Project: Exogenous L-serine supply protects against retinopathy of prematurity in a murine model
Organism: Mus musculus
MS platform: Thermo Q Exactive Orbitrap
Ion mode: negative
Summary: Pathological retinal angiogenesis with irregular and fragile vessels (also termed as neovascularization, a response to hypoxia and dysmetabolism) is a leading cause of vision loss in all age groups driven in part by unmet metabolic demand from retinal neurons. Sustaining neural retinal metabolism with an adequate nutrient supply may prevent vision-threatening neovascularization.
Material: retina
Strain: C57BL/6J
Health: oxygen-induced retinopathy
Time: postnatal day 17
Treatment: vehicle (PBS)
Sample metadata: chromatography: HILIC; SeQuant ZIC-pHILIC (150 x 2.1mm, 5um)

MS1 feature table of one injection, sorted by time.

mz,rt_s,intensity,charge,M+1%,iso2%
79.956,902,2.5e4,-,-,-
113.935,902,1.5e4,-,-,-
230.903,902,1.2e4,-,-,-
167.982,908,1.4e4,-,-,-
350.859,909,2.2e4,-,-,-
513.164,910,1.4e4,1,18,-
194.954,912,1.7e4,-,-,-
274.879,912,1.7e4,-,-,-
179.055,912,1.5e4,-,-,-
165.018,913,4.3e4,-,-,-
209.008,913,4.0e4,-,-,-
235.952,913,1.7e4,-,-,-
304.927,913,1.2e4,-,-,-
313.930,913,1.2e4,-,-,-
162.959,914,1.4e4,-,-,-
255.879,914,1.3e4,-,-,-
94.996,919,3.4e4,-,-,-
176.894,919,2.3e4,-,-,-
155.945,920,7.1e4,-,-,-
237.906,920,3.3e4,-,-,-
233.923,920,3.1e4,1,15,-
196.975,920,2.1e4,-,-,-
244.960,920,1.4e4,-,-,-
174.953,922,9.1e4,-,-,-
292.890,922,7.6e4,-,-,-
94.962,922,3.3e4,-,-,-
485.133,922,2.3e4,-,-,-
521.982,922,2.0e4,-,-,-
311.900,922,1.3e4,-,-,-
141.995,922,1.2e4,-,-,-
256.960,923,1.9e4,-,-,-
208.933,923,1.5e4,-,-,-
172.998,926,1.4e4,-,-,-
159.066,926,1.3e4,-,-,-
168.947,927,2.2e4,-,-,-
192.918,927,1.4e4,-,-,-
221.029,928,2.0e4,-,-,-
197.992,928,1.6e4,-,-,-
134.972,930,2.4e4,-,-,-
222.914,930,2.0e4,-,-,-
172.916,930,1.8e4,-,-,-
194.938,931,5.1e4,-,-,-
310.901,931,5.0e4,-,-,-
94.996,931,3.2e4,-,-,-
234.920,931,2.2e4,-,-,-
116.950,931,1.7e4,-,-,-
293.890,931,1.6e4,-,-,-
172.998,931,1.3e4,-,-,-
194.954,931,1.2e4,-,-,-
178.982,933,2.2e4,-,-,-
94.963,934,3.2e4,-,-,-
228.914,934,1.9e4,-,-,-
286.056,935,3.5e4,-,-,-
304.066,935,2.3e4,-,-,-
133.050,935,1.6e4,-,-,-
343.046,938,4.4e4,-,-,-
358.017,938,4.2e4,1,17,-
120.019,938,3.1e4,1,17,-
685.095,938,2.3e4,-,-,-
398.038,938,2.2e4,-,-,-
112.936,938,1.7e4,-,-,-
361.017,938,1.5e4,-,-,-
198.039,938,1.5e4,-,-,-
418.038,938,1.5e4,-,-,-
294.992,938,1.3e4,-,-,-
84.597,938,1.2e4,-,-,-
380.028,939,1.0e5,1,11,-
128.526,939,4.2e4,-,-,-
502.012,939,4.1e4,1,20,-
424.035,939,3.7e4,-,-,-
171.066,939,2.4e4,-,-,-
632.237,939,2.4e4,1,27,-
160.028,939,2.1e4,-,-,-
328.047,939,2.0e4,-,-,-
147.066,939,2.0e4,-,-,-
646.253,939,1.9e4,1,44,-
175.061,939,1.9e4,-,-,-
121.028,939,1.9e4,-,-,-
258.061,939,1.8e4,-,-,-
402.983,939,1.8e4,-,-,-
137.531,939,1.8e4,-,-,-
159.066,939,1.7e4,-,-,-
660.268,939,1.5e4,-,-,-
418.028,939,1.4e4,-,-,-
190.072,939,1.4e4,-,-,-
339.034,939,1.3e4,-,-,-
160.050,939,1.2e4,-,-,-
146.044,941,5.7e4,-,-,-
302.145,941,4.1e4,-,-,-
173.008,941,3.3e4,-,-,-
417.992,941,3.0e4,-,-,-
84.008,941,1.7e4,-,-,-
240.117,941,1.3e4,-,-,-
358.008,943,6.7e4,-,-,-
320.163,943,6.5e4,1,14,-
192.022,943,6.0e4,1,22,-
362.017,943,5.9e4,1,10,-
319.955,943,5.8e4,-,-,-
441.983,943,3.5e4,-,-,-
274.140,943,2.2e4,-,-,-
679.076,943,2.0e4,-,-,-
701.059,943,1.7e4,-,-,-
350.026,943,1.6e4,-,-,-
196.894,943,1.6e4,-,-,-
379.990,944,2.4e4,-,-,-
301.958,944,2.2e4,-,-,-
440.020,944,1.6e4,-,-,-
364.025,945,4.2e4,-,-,-
80.964,945,2.8e4,-,-,-
116.905,945,1.3e4,-,-,-
462.002,945,1.3e4,-,-,-
379.999,945,1.2e4,-,-,-
338.987,947,2.3e4,-,-,-
174.945,948,7.8e4,-,-,-
109.039,949,7.1e4,-,-,-
131.035,949,3.8e4,-,-,-
122.035,949,2.4e4,-,-,-
134.035,949,1.8e4,-,-,-
116.950,949,1.7e4,-,-,-
194.954,949,1.2e4,-,-,-
273.882,951,2.1e4,-,-,-
152.926,952,1.2e4,-,-,-
147.028,953,2.6e4,-,-,-
235.952,953,1.8e4,-,-,-
156.942,955,3.1e4,-,-,-
118.040,956,1.8e4,-,-,-
110.035,958,1.7e4,-,-,-
196.927,958,1.4e4,-,-,-
124.006,959,1.0e5,-,-,-
94.996,959,3.4e4,-,-,-
176.928,959,1.5e4,-,-,-
108.019,965,1.5e4,-,-,-
156.942,966,3.7e4,-,-,-
183.999,966,1.6e4,-,-,-
294.887,967,1.6e4,-,-,-
90.008,969,2.4e4,-,-,-
192.918,969,1.4e4,-,-,-
175.061,969,1.3e4,-,-,-
94.996,973,3.6e4,-,-,-
172.997,973,1.8e4,-,-,-
119.039,973,1.2e4,-,-,-
148.972,974,1.2e4,-,-,-
156.954,977,1.3e4,-,-,-
197.992,978,2.2e4,-,-,-
162.959,978,1.5e4,-,-,-
154.061,980,1.5e4,-,-,-
136.935,980,1.4e4,-,-,-
244.960,981,1.7e4,-,-,-
208.933,982,2.0e4,-,-,-
313.930,982,1.4e4,-,-,-
156.943,984,3.4e4,-,-,-
134.972,984,2.8e4,-,-,-
222.914,984,2.5e4,-,-,-
172.916,984,2.4e4,-,-,-
293.890,984,2.2e4,1,20,-
310.901,987,7.8e4,-,-,-
94.963,987,3.4e4,-,-,-
370.868,987,1.6e4,1,37,-
198.990,987,1.5e4,-,-,-
233.923,988,4.7e4,-,-,-
156.942,988,4.3e4,-,-,-
256.960,988,2.9e4,-,-,-
304.927,988,1.5e4,1,30,-
168.979,988,1.3e4,-,-,-
194.938,989,6.6e4,-,-,-
234.920,989,2.6e4,-,-,-
228.914,989,2.3e4,-,-,-
147.028,991,2.5e4,-,-,-
167.982,991,1.9e4,-,-,-
334.937,991,1.4e4,-,-,-
155.945,992,9.1e4,-,-,-
221.029,992,2.6e4,-,-,-
172.998,992,1.8e4,-,-,-
234.931,992,1.6e4,-,-,-
94.996,993,3.6e4,-,-,-
178.982,993,2.9e4,-,-,-
268.907,993,1.3e4,-,-,-
119.039,993,1.2e4,-,-,-
311.900,995,1.5e4,-,-,-
320.061,999,8.7e4,1,12,-
302.051,999,4.3e4,-,-,-
240.050,999,1.3e4,-,-,-
82.953,1001,2.2e4,-,-,-
549.711,1001,1.3e4,-,-,-
560.700,1001,1.2e4,-,-,-
139.006,1002,2.5e4,-,-,-
287.833,1002,1.4e4,-,-,-
268.855,1004,9.2e4,-,-,-
135.944,1004,8.8e4,-,-,-
174.936,1004,8.1e4,-,-,-
500.772,1004,6.7e4,-,-,-
276.846,1004,6.5e4,-,-,-
279.846,1004,4.2e4,-,-,-
254.880,1004,1.4e4,-,-,-
418.768,1004,1.3e4,-,-,-
276.838,1005,6.6e4,-,-,-
274.871,1005,4.4e4,-,-,-
165.039,1005,3.2e4,-,-,-
472.822,1005,3.1e4,-,-,-
522.753,1005,2.9e4,-,-,-
420.841,1005,2.6e4,-,-,-
338.816,1005,2.2e4,-,-,-
171.066,1005,2.2e4,-,-,-
209.029,1005,2.1e4,-,-,-
358.850,1005,2.1e4,-,-,-
294.848,1005,1.9e4,-,-,-
294.992,1005,1.8e4,-,-,-
175.061,1005,1.8e4,-,-,-
538.718,1005,1.8e4,-,-,-
399.795,1005,1.7e4,-,-,-
516.736,1005,1.6e4,-,-,-
426.941,1005,1.6e4,-,-,-
396.834,1005,1.5e4,-,-,-
544.735,1005,1.3e4,-,-,-
207.011,1005,1.2e4,-,-,-
410.786,1005,1.2e4,-,-,-
396.787,1005,1.2e4,-,-,-
257.864,1006,1.0e5,-,-,-
83.024,1006,8.5e4,-,-,-
132.055,1006,6.2e4,-,-,-
131.035,1006,5.3e4,-,-,-
145.051,1006,5.3e4,-,-,-
122.035,1006,4.7e4,-,-,-
91.029,1006,4.7e4,-,-,-
137.939,1006,3.9e4,-,-,-
163.061,1006,3.5e4,-,-,-
121.051,1006,3.2e4,-,-,-
120.055,1006,2.9e4,-,-,-
148.050,1006,2.9e4,-,-,-
133.051,1006,2.8e4,-,-,-
130.040,1006,2.8e4,-,-,-
146.920,1006,2.7e4,-,-,-
136.050,1006,2.7e4,-,-,-
92.024,1006,2.6e4,-,-,-
118.040,1006,2.5e4,-,-,-
90.008,1006,2.5e4,-,-,-
134.035,1006,2.5e4,-,-,-
159.066,1006,2.5e4,-,-,-
271.863,1006,2.3e4,-,-,-
98.955,1006,2.3e4,-,-,-
81.045,1006,2.1e4,-,-,-
105.044,1006,2.1e4,-,-,-
157.051,1006,2.1e4,-,-,-
186.077,1006,2.1e4,-,-,-
95.024,1006,1.9e4,-,-,-
150.066,1006,1.9e4,-,-,-
108.019,1006,1.8e4,-,-,-
147.066,1006,1.8e4,-,-,-
162.066,1006,1.8e4,-,-,-
82.040,1006,1.7e4,-,-,-
172.062,1006,1.6e4,-,-,-
124.050,1006,1.6e4,-,-,-
189.077,1006,1.5e4,-,-,-
249.875,1006,1.5e4,-,-,-
374.814,1006,1.4e4,-,-,-
123.055,1006,1.4e4,-,-,-
185.908,1006,1.4e4,-,-,-
274.890,1006,1.2e4,-,-,-
144.055,1006,1.2e4,-,-,-
121.039,1006,1.2e4,-,-,-
111.007,1008,8.4e4,-,-,-
270.924,1008,1.7e4,-,-,-
176.894,1008,1.5e4,-,-,-
178.883,1008,1.5e4,-,-,-
265.871,1008,1.4e4,-,-,-
282.854,1009,7.1e4,-,-,-
254.912,1009,2.5e4,-,-,-
88.987,1009,1.9e4,-,-,-
118.917,1009,1.7e4,-,-,-
236.901,1009,1.5e4,-,-,-
456.820,1009,1.5e4,-,-,-
195.912,1009,1.3e4,-,-,-
380.831,1009,1.3e4,-,-,-
196.893,1010,4.8e4,-,-,-
120.019,1010,3.5e4,-,-,-
175.945,1010,2.0e4,-,-,-
265.147,1010,1.8e4,-,-,-
236.909,1010,1.6e4,-,-,-
314.879,1010,1.3e4,-,-,-
338.886,1010,1.3e4,-,-,-
299.148,1010,1.3e4,-,-,-
434.837,1010,1.3e4,-,-,-
273.890,1012,5.6e4,-,-,-
252.913,1012,3.6e4,-,-,-
177.902,1012,3.2e4,-,-,-
145.051,1012,2.5e4,-,-,-
235.912,1012,1.9e4,-,-,-
253.923,1012,1.7e4,-,-,-
341.195,1012,1.6e4,-,-,-
254.920,1012,1.4e4,-,-,-
330.900,1013,4.3e4,1,20,-
336.897,1013,3.3e4,-,-,-
348.911,1013,1.4e4,-,-,-
406.901,1013,1.3e4,-,-,-
176.942,1013,1.3e4,-,-,-
312.890,1014,7.0e4,-,-,-
513.164,1014,2.9e4,1,27,-
499.148,1016,3.6e4,1,20,-
485.133,1017,3.6e4,1,26,-
294.879,1017,1.4e4,-,-,-
471.117,1018,1.4e4,-,-,-
255.879,1020,1.4e4,-,-,-
183.999,1021,1.4e4,-,-,-
166.053,1022,3.2e4,-,-,-
208.933,1025,2.5e4,-,-,-
94.962,1027,3.6e4,-,-,-
156.942,1029,3.8e4,-,-,-
210.930,1029,1.2e4,-,-,-
317.873,1031,2.8e4,-,-,-
156.942,1032,4.1e4,1,7,-
186.077,1032,1.3e4,-,-,-
118.992,1032,1.2e4,-,-,-
172.915,1034,2.4e4,-,-,-
94.996,1036,3.7e4,-,-,-
147.028,1036,2.4e4,-,-,-
156.942,1043,4.8e4,-,-,-
94.996,1043,3.2e4,-,-,-
172.997,1043,1.8e4,-,-,-
145.051,1046,3.5e4,-,-,-
192.918,1053,1.2e4,-,-,-
78.958,1054,9.6e4,-,-,-
94.996,1054,3.9e4,-,-,-
293.890,1054,2.7e4,1,16,13
334.937,1054,1.6e4,-,-,-
312.898,1056,1.6e4,-,-,-
154.981,1056,1.2e4,-,-,-
156.942,1058,4.8e4,-,-,-
310.901,1063,9.2e4,-,-,-
94.963,1064,3.9e4,-,-,-
94.963,1068,2.9e4,-,-,-
311.900,1068,2.0e4,-,-,-
370.868,1068,2.0e4,-,-,-
234.920,1074,3.7e4,-,-,-
172.915,1074,3.0e4,-,-,-
233.923,1075,5.5e4,-,-,-
125.899,1075,2.4e4,-,-,-
154.911,1075,1.4e4,-,-,-
94.995,1076,3.0e4,-,-,-
123.901,1078,6.3e4,-,-,-
136.935,1078,1.7e4,-,-,-
203.833,1078,1.6e4,-,-,-
212.833,1078,1.4e4,-,-,-
205.831,1079,1.5e4,-,-,-
196.865,1080,7.1e4,-,-,-
256.960,1080,3.9e4,-,-,-
137.026,1080,2.2e4,-,-,-
172.999,1080,1.8e4,-,-,-
198.864,1080,1.6e4,-,-,-
214.832,1080,1.3e4,-,-,-
107.933,1081,1.0e5,-,-,-
156.942,1081,7.3e4,-,-,-
94.962,1081,4.3e4,-,-,-
172.915,1081,3.1e4,-,-,-
118.992,1081,1.4e4,-,-,-
118.050,1081,1.3e4,-,-,-
194.867,1083,8.2e4,-,-,-
125.899,1083,2.3e4,-,-,-
244.960,1083,2.3e4,-,-,-
145.051,1084,2.2e4,-,-,-
125.898,1084,1.5e4,-,-,-
92.024,1084,1.4e4,-,-,-
94.996,1085,4.6e4,-,-,-
172.997,1085,2.6e4,-,-,-
135.028,1085,2.6e4,-,-,-
168.979,1085,2.0e4,-,-,-
187.107,1085,1.9e4,-,-,-
119.039,1085,1.5e4,-,-,-
154.980,1085,1.4e4,-,-,-
82.953,1087,1.8e4,-,-,-
154.061,1088,2.0e4,-,-,-
90.008,1088,1.3e4,-,-,-
221.029,1089,5.8e4,-,-,-
198.990,1089,2.6e4,-,-,-
136.935,1089,1.7e4,-,-,-
178.982,1090,5.0e4,-,-,-
197.992,1090,3.6e4,-,-,-
329.029,1090,2.4e4,-,-,-
184.993,1090,1.9e4,-,-,-
263.096,1090,1.6e4,-,-,-
174.961,1092,3.5e4,-,-,-
195.050,1093,7.1e4,-,-,-
119.039,1093,1.2e4,-,-,-
164.010,1093,1.2e4,-,-,-
120.015,1094,5.8e4,-,-,-
167.982,1096,2.8e4,-,-,-
94.996,1098,4.2e4,-,-,-
197.996,1098,1.3e4,-,-,-
124.006,1101,9.6e4,-,-,-
148.972,1101,1.7e4,-,-,-
94.962,1103,4.1e4,-,-,-
449.104,1103,3.3e4,1,17,-
172.915,1103,2.8e4,-,-,-
136.935,1103,2.2e4,-,-,-
94.963,1107,3.6e4,-,-,-
94.963,1115,3.6e4,-,-,-
190.929,1115,1.6e4,-,-,-
147.028,1118,1.8e4,-,-,-
168.947,1121,3.3e4,-,-,-
197.902,1121,2.5e4,-,-,-
94.996,1122,4.0e4,-,-,-
